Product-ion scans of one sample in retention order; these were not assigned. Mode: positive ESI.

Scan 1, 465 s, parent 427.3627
# ++++ [50-100%]
113.060,117.091,157.122,173.157,176.083,219.208,227.062,367.330,380.237,380.380,387.239,392.377,411.456
# +++ [20-50%]
219.174,326.288,409.414,410.402,412.370,425.312

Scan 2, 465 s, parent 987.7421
# ++++ [50-100%]
157.122,215.163
# +++ [20-50%]
233.175,273.206,985.650
# ++ [5-20%]
99.078,101.098,115.075,117.094,158.125,159.114,175.131,216.164,217.179,227.165,233.198,244.152,274.211,289.205,291.219,331.246,383.333,389.289,390.301,425.318,441.230,486.305,524.404,556.257,599.442,600.456,684.119,728.229,757.037,815.959,984.226

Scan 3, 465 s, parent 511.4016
# ++++ [50-100%]
502.876,503.377,505.353
# +++ [20-50%]
157.121,503.879
# ++ [5-20%]
115.074,117.090,173.153,175.134,177.117,206.140,215.163,216.165,233.175,235.160,264.181,273.203,290.724,291.223,293.203,319.742,331.249,348.763,504.379,504.880,505.856,506.345,508.356,508.686,509.032,509.358

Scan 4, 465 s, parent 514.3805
# ++++ [50-100%]
157.123,502.876,503.378,505.352,505.855,511.390
# +++ [20-50%]
206.138,215.163,264.181,503.880,511.891,512.392
# ++ [5-20%]
115.073,175.131,233.175,235.160,250.198,251.185,262.705,273.206,290.724,291.223,293.202,319.748,504.382,506.355

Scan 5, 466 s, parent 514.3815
# ++++ [50-100%]
157.122,502.876,503.378,505.354,511.893
# +++ [20-50%]
206.139,215.165,235.161,264.180,503.876,505.856,511.389,512.394
# ++ [5-20%]
99.081,115.075,117.090,175.133,233.177,262.204,273.204,274.209,290.726,291.222,293.204,319.742,331.246,504.380,506.357,506.863

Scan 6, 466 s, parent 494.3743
# ++++ [50-100%]
117.092,157.122,175.134,233.175,291.216
# +++ [20-50%]
234.180,349.258,350.258,407.302,483.862,491.384,491.868
# ++ [5-20%]
115.074,118.097,149.100,158.125,173.151,174.143,195.148,203.173,204.150,215.161,231.194,257.247,273.206,282.219,289.239,309.231,367.268,408.311,425.324,484.363,485.340,485.836,486.342,491.332

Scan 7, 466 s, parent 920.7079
# ++++ [50-100%]
677.980,789.994
# +++ [20-50%]
247.934,321.931,451.952,453.951,565.965,678.969,790.991
# ++ [5-20%]
133.089,177.093,185.947,229.920,250.912,258.964,259.931,299.927,304.926,341.933,342.919,360.938,362.930,411.941,433.945,472.950,523.959,543.964,545.960,563.966,566.955,675.965,769.981,783.197,903.664,905.673,918.691

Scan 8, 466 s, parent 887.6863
# ++++ [50-100%]
173.153,231.195
# +++ [20-50%]
115.111,233.173
# ++ [5-20%]
101.094,117.091,133.086,159.140,174.157,175.133,191.159,217.177,232.196,249.206,289.237,290.240,291.218,327.762,347.280,349.261,521.408,657.495
# + [0-5%]
115.080,116.114,118.093,177.122,191.184,227.081,232.903,251.178,298.740,381.203,407.297,483.354,579.447,802.826

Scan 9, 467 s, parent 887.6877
# ++++ [50-100%]
173.154,231.195
# +++ [20-50%]
115.112,174.157,289.237
# ++ [5-20%]
101.096,117.091,159.137,175.133,232.200,233.174,291.215,347.278
# + [0-5%]
115.076,175.160,189.148,217.179,231.153,234.175,247.191,249.208,290.240,307.244,348.281,349.257,365.292,367.270,405.315,407.300,425.305,463.354,465.346,483.354,521.408,599.437,883.625

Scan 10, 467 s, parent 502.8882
# ++++ [50-100%]
157.122
# +++ [20-50%]
117.090,175.130,206.140,215.164,227.128,233.176,235.162,264.181,273.205,313.273,389.289,407.301,483.373
# ++ [5-20%]
115.076,158.124,176.139,216.170,243.176,245.139,252.189,262.204,291.220,319.749,331.250,349.259,377.782,405.355,429.282,466.344,482.360,494.864,499.383

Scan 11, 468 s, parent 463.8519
# ++++ [50-100%]
455.328,455.829
# +++ [20-50%]
115.111,173.153,185.133,214.153,231.194,233.174,243.177,452.849,453.350
# ++ [5-20%]
117.092,159.138,193.140,232.199,272.193,290.242,291.217,301.216,330.236,347.269,371.234,429.280,453.851,456.328,456.834

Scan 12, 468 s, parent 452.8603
# ++++ [50-100%]
115.111,173.153,214.156,231.195,233.173
# +++ [20-50%]
117.090,174.155,175.132,203.165,243.175,269.718,289.237,298.738,347.280,349.259,405.318
# ++ [5-20%]
159.136,185.133,232.192,270.221,291.218,299.243,309.230,319.747,356.784,425.319,441.317,450.322,450.832,451.334

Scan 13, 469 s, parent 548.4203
# ++++ [50-100%]
131.106,173.154,177.114,222.159,233.174,539.895,540.394,540.902
# +++ [20-50%]
95.091,117.091,124.081,153.165,175.131,183.104,188.120,189.151,193.135,256.164,277.717,280.698,302.248,305.236,309.212,320.183,338.242,373.230,392.910,414.770,422.319,434.292,465.345,541.395,542.362,545.379

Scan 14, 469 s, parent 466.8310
# ++++ [50-100%]
173.154,214.155,455.326,455.830,463.841
# +++ [20-50%]
115.112,231.197,243.176,272.196,456.329,464.341,464.847
# ++ [5-20%]
117.090,174.156,185.134,232.198,233.179,244.183,272.696,301.219,301.720,330.236,330.738,371.239,387.267,429.282,463.308

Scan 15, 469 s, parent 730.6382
# ++++ [50-100%]
117.091,173.154,175.133,233.174,568.566
# +++ [20-50%]
115.076,115.111,231.195,284.294,291.216,349.258,407.299,569.568
# ++ [5-20%]
97.065,116.110,118.093,133.087,157.122,159.138,174.153,176.135,177.112,199.128,203.165,231.157,266.282,285.299,289.232,347.285,350.261,465.342,523.376,550.550,581.430,599.442,727.787

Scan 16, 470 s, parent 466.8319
# ++++ [50-100%]
173.154,214.155,243.175,455.328,455.830,456.333,463.839,464.341
# +++ [20-50%]
115.111,185.134,231.194,272.198,301.218,464.843
# ++ [5-20%]
117.090,175.134,232.201,272.697,273.171,289.237,301.725,302.216,330.744,369.262,405.210,429.278,445.320,456.829

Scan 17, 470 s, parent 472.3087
# ++++ [50-100%]
173.155,189.005,209.032,247.048,249.062,365.147,463.309,470.792
# +++ [20-50%]
115.112,137.095,148.977,153.125,191.021,207.014,231.055,244.056,252.167,281.192,289.192,305.085,307.096,309.095,311.102,344.137,349.128,362.152,363.148,367.150,384.233,405.322,464.349,464.824

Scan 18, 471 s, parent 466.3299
# ++++ [50-100%]
455.328,455.829,463.837,464.340
# +++ [20-50%]
115.112,173.154,185.133,214.155,243.175,272.196,301.217,456.333,463.309
# ++ [5-20%]
117.090,174.089,174.157,175.133,203.109,231.194,232.198,233.173,272.698,289.238,301.717,330.240,383.309,384.314,388.277,429.279,456.831

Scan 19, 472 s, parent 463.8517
# ++++ [50-100%]
173.154,455.328
# +++ [20-50%]
115.111,214.155,243.175,272.197,452.850,455.829
# ++ [5-20%]
117.092,174.157,175.132,185.134,203.110,231.195,233.174,269.718,272.698,289.237,301.218,301.717,330.236,383.312,405.217,453.353,453.855,456.330
# + [0-5%]
384.318

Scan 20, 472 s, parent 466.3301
# ++++ [50-100%]
455.328,455.830,463.838,464.342
# +++ [20-50%]
115.111,173.154,214.155,243.175,272.195,456.332,463.310
# ++ [5-20%]
116.117,117.091,174.159,175.134,185.134,203.113,231.194,272.700,301.217,330.240,331.205,371.239,383.311,384.320,405.215,447.291

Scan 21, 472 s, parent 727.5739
# ++++ [50-100%]
568.565
# +++ [20-50%]
266.282,284.294,550.554,569.574
# ++ [5-20%]
99.041,116.078,133.085,155.184,177.115,195.124,196.919,221.135,225.258,231.201,233.192,265.162,266.167,283.173,285.298,305.086,309.189,313.309,357.333,358.334,397.238,414.454,463.822,466.317,503.290,526.388,640.416
# + [0-5%]
117.088,215.025,267.287,308.299

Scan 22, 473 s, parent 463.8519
# ++++ [50-100%]
173.153,455.328
# +++ [20-50%]
115.112,214.154,243.175,272.197,452.851,455.829
# ++ [5-20%]
117.091,174.156,175.133,185.135,231.091,231.196,233.173,272.698,289.236,301.219,302.221,330.740,383.313,429.281,453.350,453.851,456.330

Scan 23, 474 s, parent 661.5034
# ++++ [50-100%]
133.086,657.538,658.535
# +++ [20-50%]
117.090,145.124,175.132,177.112,178.115,233.174,234.186,265.164,314.318,491.277,641.512,659.536
# ++ [5-20%]
89.061,115.077,154.158,161.115,169.193,173.120,185.138,214.157,221.138,243.153,243.178,247.164,266.165,269.246,300.199,309.215,311.193,349.262,416.266,506.316,640.508

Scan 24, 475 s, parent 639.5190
# ++++ [50-100%]
133.086,177.111,313.309
# +++ [20-50%]
155.179,221.139,357.334,415.252
# ++ [5-20%]
117.089,125.131,141.169,155.097,173.156,178.116,187.126,195.127,205.141,243.175,265.163,269.292,274.185,295.704,299.231,309.191,322.189,323.829,353.216,358.340,371.227,380.276,399.825,416.257,445.397,507.415,548.673,596.493,634.112

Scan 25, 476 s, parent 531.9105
# ++++ [50-100%]
157.122
# +++ [20-50%]
159.137,175.130,215.163,233.176,235.160,273.203,290.722,322.223,331.246,349.253,435.843,529.408
# ++ [5-20%]
158.125,206.140,251.181,264.179,291.218,293.201,299.733,309.233,319.748,371.239,389.288,411.273,429.281,448.327,529.267

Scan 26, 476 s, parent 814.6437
# ++++ [50-100%]
797.601,798.598
# +++ [20-50%]
109.102,133.087,177.114,547.326,812.654
# ++ [5-20%]
115.111,124.081,184.068,200.132,228.783,231.203,233.176,265.159,267.094,340.231,349.156,352.217,353.225,355.238,361.270,367.233,372.910,395.890,415.908,466.351,545.812,578.380,617.403,641.920,646.063,654.697,670.104,812.543,812.588

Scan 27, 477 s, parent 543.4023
# ++++ [50-100%]
531.897,532.400,534.377,540.411,540.912
# +++ [20-50%]
157.121,206.139,215.163,233.176,532.899,534.876,535.377,541.412
# ++ [5-20%]
115.073,117.092,158.124,159.137,175.133,216.167,235.160,262.203,264.180,290.724,291.215,293.199,389.285,533.402

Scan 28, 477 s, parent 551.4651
# ++++ [50-100%]
133.085,327.201
# +++ [20-50%]
177.111,313.309
# ++ [5-20%]
97.099,111.118,117.090,127.146,134.089,157.122,161.113,169.196,175.134,221.137,225.256,226.259,239.154,265.162,269.281,283.174,309.189,314.311,328.203,357.337,358.341,463.403,507.427,528.001,528.985
# + [0-5%]
178.116,222.143,329.200,375.350,427.347,464.404,508.426

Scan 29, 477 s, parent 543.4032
# ++++ [50-100%]
157.121,531.896,532.398,534.375,534.875,540.410,540.911
# +++ [20-50%]
215.164,532.900,535.377,541.412
# ++ [5-20%]
99.080,115.075,117.089,158.125,175.133,206.139,233.176,235.160,262.204,264.180,273.206,290.723,293.201,319.744,331.251,429.281,533.400,535.885

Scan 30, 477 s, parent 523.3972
# ++++ [50-100%]
507.424,508.427
# +++ [20-50%]
157.121
# ++ [5-20%]
115.076,117.090,118.094,133.086,166.128,175.132,177.110,215.165,233.173,262.196,291.216,349.254,465.343,509.430
# + [0-5%]
100.083,174.076,176.136,221.136,273.203,283.174,292.220,309.225,350.254,367.265,388.273,407.303,425.312,445.322,499.463,509.375,516.002,521.213,523.390

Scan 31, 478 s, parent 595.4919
# ++++ [50-100%]
133.086,177.113,313.309,371.221
# +++ [20-50%]
115.116,117.089,164.108,175.095,187.109,187.150,199.124,206.142,212.131,215.141,217.114,219.128,221.142,224.175,231.149,251.044,265.165,268.206,283.175,356.310,357.337,395.226,429.276,480.435,507.300,515.386,528.341,530.271,551.454
# ++ [5-20%]
236.894,260.940,399.939

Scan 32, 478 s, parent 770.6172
# ++++ [50-100%]
612.588,753.568,768.061
# +++ [20-50%]
173.152,177.112,231.196,754.577,768.564,769.060
# ++ [5-20%]
117.090,179.127,221.134,233.177,243.170,264.260,266.993,273.207,279.184,282.274,291.215,298.736,300.289,339.327,371.058,383.356,503.294,529.281,573.373,594.589,610.583,613.607,755.581,766.081,767.152,767.575,768.372

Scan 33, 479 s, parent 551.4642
# ++++ [50-100%]
133.085,177.112,269.283,313.308,327.203,357.335,507.424
# +++ [20-50%]
117.090,157.121,215.168,221.138,239.149,265.165,273.208,283.176,312.327,358.341,407.337,508.416
# ++ [5-20%]
134.095,148.972,159.119,170.197,175.093,196.153,203.144,225.033,229.927,255.165,299.264,317.669,348.195,349.253,375.337,509.975,515.426

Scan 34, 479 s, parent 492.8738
# ++++ [50-100%]
481.871
# +++ [20-50%]
117.090,173.153,175.132,214.155,233.177,243.176,482.370,482.870,484.347,484.850,485.350,490.383,490.889
# ++ [5-20%]
115.112,145.121,176.134,231.195,269.716,270.214,272.197,291.219,298.739,299.245,301.215,330.737,426.303,453.353,460.381

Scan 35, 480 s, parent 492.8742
# ++++ [50-100%]
173.153,481.869,482.371,484.348
# +++ [20-50%]
115.112,117.090,175.132,231.195,233.175,243.175,272.194,484.849,485.349,490.383,490.883
# ++ [5-20%]
115.078,214.155,269.720,289.238,291.221,298.740,299.244,301.215,327.759,349.253,356.788,405.319,429.284,482.874,483.376

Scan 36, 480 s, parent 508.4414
# ++++ [50-100%]
427.337
# +++ [20-50%]
133.086,283.175
# ++ [5-20%]
115.110,141.160,177.109,187.125,203.113,214.154,225.257,239.148,269.282,284.174,289.138,313.308,314.313,357.338,376.247,419.370,428.343,463.396,464.399,467.803
# + [0-5%]
113.130,131.073,169.195,173.154,178.113,206.802,221.140,233.191,285.184,355.073,358.332,429.342,465.399

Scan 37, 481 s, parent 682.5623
# ++++ [50-100%]
665.519
# +++ [20-50%]
117.088,133.086,339.327,415.248,666.523,679.469
# ++ [5-20%]
96.094,123.035,123.115,157.122,175.136,177.113,191.140,208.171,214.154,221.135,230.153,243.172,263.154,265.164,269.719,291.212,298.736,309.179,316.851,379.295,383.349,416.258,428.442,441.297,545.352,545.998,656.510,667.528,680.527

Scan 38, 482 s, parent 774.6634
# ++++ [50-100%]
612.591,613.594
# ++ [5-20%]
173.154,175.132,233.173,264.266,282.277,300.288,312.327,397.327,594.583,596.579,772.612
# + [0-5%]
111.073,115.079,117.092,121.100,163.048,184.068,214.148,251.186,252.270,265.248,271.262,283.282,291.216,301.289,310.310,339.238,349.261,407.309,501.322,559.364,614.604,754.043,757.653

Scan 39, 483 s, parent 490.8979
# ++++ [50-100%]
173.154,481.871,482.373,484.348
# +++ [20-50%]
115.112,214.155,484.850
# ++ [5-20%]
117.090,175.131,231.195,233.174,243.176,269.719,272.197,272.699,289.237,298.740,301.217,330.240,405.319,482.873,485.352
# + [0-5%]
174.157,185.135,241.199,270.220,299.241,327.759,347.277,483.374

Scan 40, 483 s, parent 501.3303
# ++++ [50-100%]
115.112,173.154,191.020,247.047,249.060,262.070,309.098,492.334,492.836
# +++ [20-50%]
189.003,190.999,211.027,231.195,251.058,264.063,280.184,289.095,289.229,305.088,307.082,309.210,309.701,347.138,365.151,365.302,367.147,405.352,423.194,425.185,463.214,473.364,481.232,494.343,499.813

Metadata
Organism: Homo sapiens
Mass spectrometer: maXis
Preparation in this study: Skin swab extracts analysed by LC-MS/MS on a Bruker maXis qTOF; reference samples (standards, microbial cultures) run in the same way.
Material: skin swab
Project: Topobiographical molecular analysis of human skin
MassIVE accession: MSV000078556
